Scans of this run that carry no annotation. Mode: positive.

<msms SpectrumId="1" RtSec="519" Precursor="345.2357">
<MZ>345.2342 343.3054 343.2765 343.1694 343.1490 339.2143 337.1970 335.1839 327.2563 321.2092 310.2560 305.2475 297.2100 293.1993 267.0379 264.0622 263.1573 249.2605 140.0790 106.0492 105.0332 83.0872</MZ>
<relInt>999 100 118 79 96 87 79 74 96 74 74 70 109 122 113 113 70 105 92 157 83 126</relInt>
</msms>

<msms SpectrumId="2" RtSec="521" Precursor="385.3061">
<MZ>385.3016 380.2342 377.4240 363.2085 357.2312 347.2240 339.2152 321.2631 298.2046 243.2176 213.1618 211.1479 201.1629 191.1402 177.1637 173.1046 147.1111 133.1008 121.1038 119.0880 107.0864 82.9451</MZ>
<relInt>999 126 123 137 308 119 334 137 119 126 137 152 156 141 160 134 115 238 137 219 156 212</relInt>
</msms>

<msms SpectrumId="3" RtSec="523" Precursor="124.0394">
<MZ>124.0406 94.8910</MZ>
<relInt>999 62</relInt>
</msms>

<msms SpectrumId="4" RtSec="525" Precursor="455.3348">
<MZ>455.3307 453.3850 453.3151 452.8275 452.3819 381.7682 375.3539 357.2305 355.1903 321.2194 308.1791 303.6978 294.1750 261.1146 209.1495 173.0171 166.1663 155.0962 141.1591 134.0116 116.0673 75.0302</MZ>
<relInt>999 58 62 75 87 60 56 102 58 104 58 56 62 68 54 56 62 73 64 73 75 70</relInt>
</msms>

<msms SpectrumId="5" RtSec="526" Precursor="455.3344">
<MZ>455.3357 453.8006 453.7662 453.3818 453.3122 453.2584 401.2975 395.6938 374.3164 357.2248 344.6931 337.2018 314.1163 265.0769 255.1312 202.0959 194.1166 154.9964 133.0595 115.0370 85.0944 80.9503</MZ>
<relInt>999 85 88 154 119 104 91 97 94 97 101 151 101 122 104 104 119 88 101 94 82 110</relInt>
</msms>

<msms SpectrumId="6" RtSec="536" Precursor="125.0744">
<MZ>125.0710 88.0230 84.9617 80.0477</MZ>
<relInt>999 578 552 434</relInt>
</msms>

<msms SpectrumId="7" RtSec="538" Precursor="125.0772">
<MZ>125.0743 116.9725 107.0596 96.0421 84.0436 83.0419</MZ>
<relInt>999 184 194 242 301 107</relInt>
</msms>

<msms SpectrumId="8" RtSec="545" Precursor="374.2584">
<MZ>374.2567 355.7785 355.2883 355.1042 340.2016 338.2061 337.2027 245.2228 245.1820 243.1439 221.1928 206.1254 191.0348 167.0209 149.0107 131.0009 121.0995 112.0276 111.1129 95.0876 91.0545 81.0742</MZ>
<relInt>999 37 35 34 58 48 346 91 37 67 32 35 48 60 204 185 34 156 38 62 37 43</relInt>
</msms>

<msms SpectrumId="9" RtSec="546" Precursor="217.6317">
<MZ>207.1273 206.1229 206.0749 204.8241 197.1165 189.1645 175.1529 167.0207 159.0802 157.1450 150.0158 149.0114 147.1129 135.1135 131.0021 113.9931 111.0802 95.0879 93.0710 91.0589 86.9777 81.0716</MZ>
<relInt>77 999 75 68 700 98 152 229 54 61 58 747 61 51 460 56 72 63 49 54 65 51</relInt>
</msms>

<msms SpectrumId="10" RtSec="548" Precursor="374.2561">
<MZ>374.2579 355.2692 355.2304 337.2804 337.2026 313.8745 313.2061 285.0033 267.0457 228.9812 227.0470 223.0453 217.0712 209.1198 206.1165 197.1041 149.0122 130.9993 123.1152 112.0207 95.0849 84.0918</MZ>
<relInt>999 62 69 96 263 72 53 67 53 60 53 62 62 79 67 62 93 62 65 55 53 53</relInt>
</msms>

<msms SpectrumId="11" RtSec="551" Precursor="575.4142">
<MZ>575.4084 573.4567 558.2993 502.7754 481.2432 477.9097 463.3176 437.2763 425.2976 398.2591 356.0457 283.2141 277.0769 259.1293 222.0713 209.1226 184.0208 176.9929 153.0540 151.0738 121.1100 81.9405</MZ>
<relInt>999 84 82 79 69 82 84 131 79 94 72 114 67 82 72 69 112 79 92 67 64 92</relInt>
</msms>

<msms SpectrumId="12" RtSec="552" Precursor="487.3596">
<MZ>487.3555 485.3218 485.2868 471.3450 447.2395 419.0056 406.2156 377.2698 374.2496 341.2406 334.2247 319.2412 319.1804 314.2038 308.0626 294.1154 244.9897 217.1576 216.8970 162.1096 149.0126 95.0796</MZ>
<relInt>999 136 160 56 43 56 61 51 50 69 42 45 48 64 43 46 40 45 46 45 40 43</relInt>
</msms>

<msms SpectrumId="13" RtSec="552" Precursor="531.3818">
<MZ>531.3855 514.3809 495.3050 486.2412 461.2587 447.4732 435.8001 405.3133 392.0909 387.3125 381.0161 355.2241 353.1388 337.2059 337.1469 319.1942 300.1521 297.1403 238.0088 211.1060 197.7958 176.9925</MZ>
<relInt>999 70 103 61 101 55 74 59 57 68 55 57 61 253 65 72 53 59 65 63 72 99</relInt>
</msms>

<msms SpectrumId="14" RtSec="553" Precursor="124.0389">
<MZ>124.0856 124.0390 123.0553</MZ>
<relInt>649 999 220</relInt>
</msms>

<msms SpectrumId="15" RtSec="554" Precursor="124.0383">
<MZ>124.0387 80.0500</MZ>
<relInt>999 44</relInt>
</msms>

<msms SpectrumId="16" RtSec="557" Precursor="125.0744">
<MZ>125.0712 108.0481 84.9593 84.0448 79.0431</MZ>
<relInt>999 262 295 131 188</relInt>
</msms>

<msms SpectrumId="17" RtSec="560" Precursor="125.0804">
<MZ>125.0812 84.9570 84.0432</MZ>
<relInt>999 229 291</relInt>
</msms>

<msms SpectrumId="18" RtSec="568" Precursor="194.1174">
<MZ>194.1143 166.9783 164.9799 143.0555 135.0432 120.0826 108.0511</MZ>
<relInt>999 59 89 92 173 62 80</relInt>
</msms>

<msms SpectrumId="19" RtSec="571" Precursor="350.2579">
<MZ>350.2567 348.2420 333.1767 331.2162 317.2070 313.2030 285.1672 279.9926 238.2246 223.0483 207.0567 195.1194 189.0082 187.0969 149.0071 145.8277 131.0008 122.0329 121.0288 112.0284 103.0209 75.0264</MZ>
<relInt>999 82 54 209 68 209 62 62 90 200 85 104 73 51 68 99 124 130 96 635 113 93</relInt>
</msms>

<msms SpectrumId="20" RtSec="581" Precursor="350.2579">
<MZ>350.2537 332.2161 331.2774 331.2171 331.1604 329.2473 321.9594 314.2868 313.2009 301.1932 295.1906 203.0321 194.1491 171.0108 150.1764 135.1156 134.1034 131.0857 113.1033 100.9921 98.9771 90.0638</MZ>
<relInt>999 161 131 303 155 113 101 107 256 137 333 131 107 119 274 155 143 125 166 166 143 107</relInt>
</msms>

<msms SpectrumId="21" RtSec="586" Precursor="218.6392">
<MZ>217.1004 216.1403 207.1322 198.1267 185.0332 176.0850 167.0253 160.0070 149.0095 131.0003 123.0804 121.1011 109.1003 99.0828 95.0853 81.0651 80.9491</MZ>
<relInt>253 298 999 93 63 149 380 130 231 652 89 116 108 142 86 89 52</relInt>
</msms>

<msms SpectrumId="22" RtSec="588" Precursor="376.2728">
<MZ>376.2726 374.2557 361.3135 358.3123 357.3076 357.2257 339.2187 319.2095 265.2460 248.2469 244.1596 244.1198 223.0469 174.9310 158.1337 149.1378 131.0033 125.0997 121.0991 112.0278 109.1075 83.0878</MZ>
<relInt>999 52 36 40 72 111 148 42 74 42 120 41 96 59 34 38 42 33 37 176 42 34</relInt>
</msms>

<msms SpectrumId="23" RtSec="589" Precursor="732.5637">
<MZ>555.4198 554.9281 554.4183 380.2844 379.2790 376.7740 376.2727 184.0732</MZ>
<relInt>22 76 45 140 999 46 100 21</relInt>
</msms>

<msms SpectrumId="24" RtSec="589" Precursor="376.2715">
<MZ>376.2700 362.2217 357.2993 357.2282 340.2161 339.2197 331.2582 269.1427 266.2583 265.2425 247.2433 245.1893 244.1540 231.0892 223.0424 177.0057 163.1461 121.0355 112.0297 97.1082 95.0857 83.0889</MZ>
<relInt>999 79 100 129 65 285 73 68 76 91 68 85 159 76 79 59 82 103 135 79 85 109</relInt>
</msms>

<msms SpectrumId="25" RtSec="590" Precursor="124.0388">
<MZ>124.0396 80.0506</MZ>
<relInt>999 57</relInt>
</msms>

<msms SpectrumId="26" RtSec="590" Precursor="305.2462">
<MZ>303.1519 296.9724 269.2216 243.2051 237.0242 221.1510 212.2326 206.9904 193.1206 189.1598 165.1244 157.1009 147.1152 135.1157 133.0975 129.0763 123.1114 121.0981 113.0560 109.1020 91.0573 82.0590</MZ>
<relInt>288 464 999 422 309 855 546 319 288 309 309 299 288 505 268 360 628 700 350 247 597 257</relInt>
</msms>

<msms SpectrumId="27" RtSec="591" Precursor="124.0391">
<MZ>124.0385 81.0722</MZ>
<relInt>999 52</relInt>
</msms>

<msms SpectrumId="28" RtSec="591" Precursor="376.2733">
<MZ>376.2743 361.1983 358.3073 357.2363 355.1529 340.2242 339.2176 331.2186 321.2075 305.2331 303.1909 269.2549 244.1583 218.1313 208.1413 207.1315 189.1263 181.0124 150.1350 121.1001 121.0329 112.0329</MZ>
<relInt>999 190 190 115 200 160 579 115 130 120 125 185 250 180 150 125 170 120 110 200 125 225</relInt>
</msms>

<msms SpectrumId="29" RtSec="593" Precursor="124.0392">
<MZ>124.0380 96.0444</MZ>
<relInt>999 55</relInt>
</msms>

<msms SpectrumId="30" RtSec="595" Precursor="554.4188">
<MZ>554.4161 552.3287 413.2612 395.2538 378.2654 377.7848 377.2780 376.7733 376.3151 376.2718 358.3214 357.2329 340.2271 339.2921 339.2217 321.2082 244.1487 224.0520 207.1303 149.0081 131.0017 112.0267</MZ>
<relInt>251 31 61 41 46 33 169 529 69 999 31 136 36 35 264 47 190 33 71 38 92 29</relInt>
</msms>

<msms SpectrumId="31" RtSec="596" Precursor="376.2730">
<MZ>376.2729 358.2994 357.2958 357.2279 343.2130 340.2263 339.2872 339.2171 337.2020 335.1654 284.9774 265.2511 248.2495 247.2336 244.1463 223.0490 207.1219 165.1614 149.0129 131.0006 121.0324 97.0990</MZ>
<relInt>999 51 94 108 35 37 96 218 52 39 36 200 36 46 115 87 35 36 41 91 46 46</relInt>
</msms>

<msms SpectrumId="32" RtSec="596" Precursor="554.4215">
<MZ>554.4194 551.3652 398.2702 378.2616 377.7768 377.2748 376.7721 376.2709 357.2282 340.2238 339.2882 339.2187 321.2061 244.1494 223.0464 207.1322 161.0484 149.0152 133.1087 131.0000 112.0271 83.0879</MZ>
<relInt>276 46 27 56 50 97 300 999 43 31 41 186 81 212 65 68 27 38 30 48 69 26</relInt>
</msms>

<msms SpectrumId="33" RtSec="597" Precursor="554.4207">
<MZ>554.4191 540.3913 535.4003 491.6818 477.2948 377.2818 376.7762 376.2735 375.4301 375.2659 357.2281 340.2184 339.2197 327.1999 322.1470 321.2097 299.1980 245.1566 244.1500 207.1292 145.0962 79.0576</MZ>
<relInt>197 47 38 29 31 107 631 999 30 41 34 41 109 31 36 31 40 30 41 47 32 33</relInt>
</msms>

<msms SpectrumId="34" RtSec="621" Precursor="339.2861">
<MZ>339.2849 337.2737 337.2233 337.1056 314.1203 297.8585 285.2265 281.0787 279.2279 266.2107 257.2419 254.1298 249.1125 237.1382 212.0699 189.0920</MZ>
<relInt>999 382 73 51 65 44 51 44 92 68 75 58 63 73 29 94</relInt>
</msms>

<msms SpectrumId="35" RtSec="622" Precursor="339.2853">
<MZ>339.2840 337.4174 337.2653 337.1675 337.0995 332.2173 331.2152 322.3448 313.2079 312.7431 303.2265 282.2359 281.8727 281.8211 271.1105 211.0929 190.9997 179.1006 172.1296 93.0709</MZ>
<relInt>999 22 261 47 37 52 40 62 59 59 37 23 20 33 38 33 23 28 38 42</relInt>
</msms>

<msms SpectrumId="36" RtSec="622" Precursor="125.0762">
<MZ>102.9474</MZ>
<relInt>999</relInt>
</msms>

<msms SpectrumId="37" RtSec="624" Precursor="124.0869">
<MZ>124.0864 124.0378 124.0015 123.0895 123.0543</MZ>
<relInt>999 787 94 181 54</relInt>
</msms>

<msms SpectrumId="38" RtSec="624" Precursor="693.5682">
<MZ>693.5640 691.4384 690.4194 677.2728 657.3571 651.3444 637.3041 554.3542 485.3601 380.2860 379.2790 376.1942 366.3114 365.3020 352.2899 351.2874 351.2401 315.1506 285.2489 205.1119 200.9989 184.0726</MZ>
<relInt>999 53 65 45 47 47 70 52 62 48 65 78 63 200 52 348 45 62 68 58 52 65</relInt>
</msms>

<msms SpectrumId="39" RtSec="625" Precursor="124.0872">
<MZ>124.0870 84.9626</MZ>
<relInt>999 33</relInt>
</msms>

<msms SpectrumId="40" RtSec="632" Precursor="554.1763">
<MZ>445.1250 373.0945 372.1007 371.0994 359.0284 357.0636 356.0680 355.0641 301.0635 300.0645 299.0641 297.0781 285.0052 283.0523 281.0516 227.0230 225.0438 224.0634 223.0632 207.0343 189.1404 164.0371</MZ>
<relInt>68 219 212 999 106 65 113 309 96 249 271 61 67 65 174 85 321 248 618 80 58 60</relInt>
</msms>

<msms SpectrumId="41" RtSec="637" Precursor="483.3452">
<MZ>483.3439 481.3386 481.2740 459.3478 441.2307 418.0641 417.0658 400.2790 365.3661 364.0259 352.2294 351.2322 341.2397 315.1321 308.1605 291.1554 198.1402 191.1840 184.0801 169.1029 157.1232 118.0721</MZ>
<relInt>999 159 52 49 56 52 49 47 54 67 45 77 52 43 50 47 43 49 47 54 60 62</relInt>
</msms>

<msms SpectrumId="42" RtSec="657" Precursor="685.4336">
<MZ>685.4325 683.4038 682.7232 682.4866 665.5613 655.4476 645.4487 633.3690 517.4073 513.9019 470.3036 341.1689 324.1858 233.0693 216.1161 215.1278 211.9282 205.0864 188.0985 187.1450 165.0910 150.1332</MZ>
<relInt>999 110 90 69 67 61 63 79 69 67 65 53 65 55 55 96 67 55 59 63 57 53</relInt>
</msms>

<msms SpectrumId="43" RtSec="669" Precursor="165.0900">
<MZ>165.0896 148.0880 125.0813 124.0866 123.0874 120.0827 97.0353 79.0561</MZ>
<relInt>999 62 74 69 44 54 32 84</relInt>
</msms>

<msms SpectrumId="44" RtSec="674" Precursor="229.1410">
<MZ>229.1407 186.9464 164.9720 145.9513 145.9260 144.9879</MZ>
<relInt>999 147 106 106 60 97</relInt>
</msms>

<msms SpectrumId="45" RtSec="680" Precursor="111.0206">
<MZ>109.0170 106.0145 103.0060 100.0125 97.0105 88.0029</MZ>
<relInt>237 256 90 194 999 151</relInt>
</msms>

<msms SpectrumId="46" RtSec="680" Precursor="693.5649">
<MZ>693.5638 691.5472 691.4276 690.5818 690.4924 679.0633 612.2900 513.3221 415.2122 390.1826 373.2703 367.3234 355.2658 342.1825 337.2805 282.2776 266.2069 263.9412 245.1420 203.0253 186.1269 110.9624</MZ>
<relInt>999 36 113 121 107 38 49 44 35 45 48 68 62 35 36 35 50 34 63 45 41 43</relInt>
</msms>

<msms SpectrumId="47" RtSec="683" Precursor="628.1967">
<MZ>625.4824 447.1138 446.1143 445.1180 374.0807 373.1013 372.0977 371.0990 359.0289 357.0661 356.0744 355.0686 301.0582 299.0568 297.0777 284.0300 281.0516 226.0419 225.0426 224.0685 223.0621 91.0588</MZ>
<relInt>54 103 98 205 66 142 235 999 151 120 73 457 64 216 84 75 103 58 126 67 446 68</relInt>
</msms>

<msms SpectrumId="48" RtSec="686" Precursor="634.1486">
<MZ>634.1494 632.4918 631.4778 631.3907 631.3288 617.5029 576.5165 403.3527 374.1006 373.0899 372.0898 371.1048 358.0668 357.0633 356.0718 316.1952 300.0629 226.0632 225.0615 224.0644 191.0451 184.8882</MZ>
<relInt>999 104 121 90 60 104 57 56 169 156 101 60 67 99 139 59 107 63 88 63 56 68</relInt>
</msms>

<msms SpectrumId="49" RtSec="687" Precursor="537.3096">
<MZ>537.3087 535.3636 535.3028 508.3588 485.3874 438.3699 402.3536 379.9782 375.2225 343.3138 318.2185 315.1163 300.2901 282.2736 279.2231 241.1122 225.0389 221.1520 209.1498 181.1186 124.0809 86.0965</MZ>
<relInt>999 54 61 42 34 49 32 38 38 35 40 57 35 144 46 40 36 39 38 36 35 65</relInt>
</msms>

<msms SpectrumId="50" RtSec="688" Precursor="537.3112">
<MZ>537.3102 535.3856 535.2933 534.4555 534.3874 522.5418 519.3995 497.6067 492.3191 441.3668 375.0356 340.1619 288.0215 284.3036 282.2794 266.8747 240.8828 184.9562 184.8830 177.1289 175.1496 145.0962</MZ>
<relInt>999 111 95 61 82 57 59 59 59 57 70 75 66 86 182 57 61 59 68 75 64 54</relInt>
</msms>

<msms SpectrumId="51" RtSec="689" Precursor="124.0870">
<MZ>124.0860 115.9645</MZ>
<relInt>999 25</relInt>
</msms>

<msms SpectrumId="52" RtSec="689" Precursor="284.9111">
<MZ>282.8963 279.9052 264.9733 263.8947 262.9036 260.9471 254.1285 253.0385 243.8783 238.8766 235.9151 230.8916 230.8741 228.8878 210.8740 194.8634 173.0622 167.0844 166.1273 156.8916 140.0747 133.0707</MZ>
<relInt>500 999 785 904 333 500 309 500 404 999 523 571 595 476 713 761 690 595 737 452 618 642</relInt>
</msms>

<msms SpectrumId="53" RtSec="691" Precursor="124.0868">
<MZ>124.0864 124.0394 123.9619 123.0904 123.0557</MZ>
<relInt>999 241 21 123 77</relInt>
</msms>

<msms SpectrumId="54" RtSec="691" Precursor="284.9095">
<MZ>281.8948 279.8994 263.8932 261.8871 255.1790 251.9040 251.8421 246.8815 242.8892 238.8865 233.9018 223.1037 217.9018 216.1448 215.8920 210.8850 202.8906 183.1649 172.0695 133.9718 129.0940</MZ>
<relInt>419 999 322 548 338 387 322 628 242 290 467 290 338 290 354 290 322 226 290 580 612</relInt>
</msms>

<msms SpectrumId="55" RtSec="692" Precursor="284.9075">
<MZ>283.1562 283.1008 280.9080 267.2349 261.8924 256.8951 248.2429 240.8696 238.8742 235.8957 234.8903 233.8996 218.8813 215.8904 214.0181 212.8790 210.8843 202.8768 182.9698 85.0949 81.0702</MZ>
<relInt>399 250 300 137 999 287 137 250 250 250 250 787 325 325 325 137 587 312 237 262 524</relInt>
</msms>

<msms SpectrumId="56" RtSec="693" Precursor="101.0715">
<MZ>101.0729 100.1159 100.0770</MZ>
<relInt>999 140 84</relInt>
</msms>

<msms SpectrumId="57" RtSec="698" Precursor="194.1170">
<MZ>194.1149 175.1485 170.9500 166.9843 166.0830 137.0998 136.0487 135.0438 121.0852</MZ>
<relInt>999 102 89 98 142 102 89 342 164</relInt>
</msms>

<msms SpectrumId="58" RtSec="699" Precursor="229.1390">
<MZ>229.1416 212.1050 181.9747 163.9657 162.9045 147.9499 147.1055 145.9496 135.9624 119.9759 115.9639</MZ>
<relInt>999 122 96 48 87 122 92 175 170 257 92</relInt>
</msms>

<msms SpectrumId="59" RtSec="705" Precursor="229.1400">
<MZ>229.1400 222.9352 204.9590 190.1144 187.1047 184.8890 184.8544 132.0795</MZ>
<relInt>999 87 62 120 47 73 80 95</relInt>
</msms>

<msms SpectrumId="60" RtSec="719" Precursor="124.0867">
<MZ>124.0866 84.0417</MZ>
<relInt>999 22</relInt>
</msms>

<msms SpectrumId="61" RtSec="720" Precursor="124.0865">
<MZ>124.0859 118.8761</MZ>
<relInt>999 16</relInt>
</msms>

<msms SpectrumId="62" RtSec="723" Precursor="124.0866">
<MZ>124.0866 83.0631</MZ>
<relInt>999 19</relInt>
</msms>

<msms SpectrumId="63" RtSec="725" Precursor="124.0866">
<MZ>124.0871 106.0740</MZ>
<relInt>999 15</relInt>
</msms>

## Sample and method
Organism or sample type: Mus musculus
Instrument: maXis
Health: T1d, NASH driven HCC
Antibiotics: none
Time: 6 months
Extract: ethanol-water (9:1)
Material: feces
Treatment: high-fat diet
Strain: C57Bl/6
Method: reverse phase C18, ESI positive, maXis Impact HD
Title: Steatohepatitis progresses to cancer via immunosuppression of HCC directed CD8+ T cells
